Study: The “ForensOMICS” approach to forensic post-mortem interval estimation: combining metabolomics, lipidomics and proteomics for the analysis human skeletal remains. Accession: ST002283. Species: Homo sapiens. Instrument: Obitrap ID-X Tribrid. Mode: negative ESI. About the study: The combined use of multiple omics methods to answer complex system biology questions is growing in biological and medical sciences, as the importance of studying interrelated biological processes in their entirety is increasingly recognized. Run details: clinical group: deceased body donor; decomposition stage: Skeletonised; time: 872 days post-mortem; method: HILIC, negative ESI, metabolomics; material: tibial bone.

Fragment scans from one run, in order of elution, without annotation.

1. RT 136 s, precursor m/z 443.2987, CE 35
- TALL [above 50% of base peak]: 365.1015 249.1914 234.9657 115.0730 111.9103

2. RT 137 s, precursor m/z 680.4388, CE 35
- TALL [above 50% of base peak]: 680.4388
- SHORT [below 10%]: 635.4177 96.9594

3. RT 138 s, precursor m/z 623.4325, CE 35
- TALL [above 50% of base peak]: 623.4313 326.1899
- MEDIUM [10-50%]: 293.2101
- SHORT [below 10%]: 605.4194 589.4478 577.3144 535.5020 503.8209 436.3244 309.1874 295.2259 287.1118 268.1692 146.9250 116.9876 104.9036 99.0012 78.9575

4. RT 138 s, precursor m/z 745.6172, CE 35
- TALL [above 50% of base peak]: 707.5305 299.2576
- MEDIUM [10-50%]: 644.6478 609.2172 544.3180 450.3668 282.7938 279.9317 253.2526 223.9319 214.0853 141.8489 130.0862 127.9530 126.0283 115.0026 95.1292 91.0087

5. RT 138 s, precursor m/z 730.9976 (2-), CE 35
- TALL [above 50% of base peak]: 173.4080 134.9867
- MEDIUM [10-50%]: 699.0383 694.5217 684.4295 594.3820 552.3353 462.2842 321.6123
- SHORT [below 10%]: 888.5483 556.6609 508.2245 503.8292 407.1978 374.6610 266.0963 170.2521 152.6427

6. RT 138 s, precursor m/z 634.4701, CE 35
- TALL [above 50% of base peak]: 173.4120 173.4024
- MEDIUM [10-50%]: 160.8336 158.9746 144.6075 117.4462 110.8098 102.2336 98.6000 85.6266 78.3046

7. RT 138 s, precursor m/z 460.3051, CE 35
- TALL [above 50% of base peak]: 414.3067
- MEDIUM [10-50%]: 306.1457 203.1844 158.9739

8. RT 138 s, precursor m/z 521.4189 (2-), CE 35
- TALL [above 50% of base peak]: 521.4196
- MEDIUM [10-50%]: 225.1850 173.4031 147.3084
- SHORT [below 10%]: 1008.4979 869.3530 503.4081 437.8181 407.2108 331.8134 330.1715 248.9592 173.4121 147.3371 147.3182 147.2989 147.2890 112.9849

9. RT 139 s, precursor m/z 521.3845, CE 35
- TALL [above 50% of base peak]: 521.3771 225.1851 112.9850
- MEDIUM [10-50%]: 503.4101 459.4180 320.9525 272.2291 264.9695 248.8990 235.8593 177.8995 140.9545 133.9518 97.9897 96.9595 89.9023 71.9028 70.0754

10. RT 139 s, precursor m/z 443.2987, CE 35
- TALL [above 50% of base peak]: 309.9572 251.8402 224.2451 119.8755 113.0238 102.9563
- MEDIUM [10-50%]: 78.9717 70.0472

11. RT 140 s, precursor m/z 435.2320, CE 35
- TALL [above 50% of base peak]: 367.2457 299.2570 152.9950
- MEDIUM [10-50%]: 403.0485 393.8129 140.1265 128.9546 128.9480 103.1161 66.0864

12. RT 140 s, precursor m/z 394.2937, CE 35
- TALL [above 50% of base peak]: 301.8470 278.2084 196.8481 130.0867
- MEDIUM [10-50%]: 362.7159 192.1746
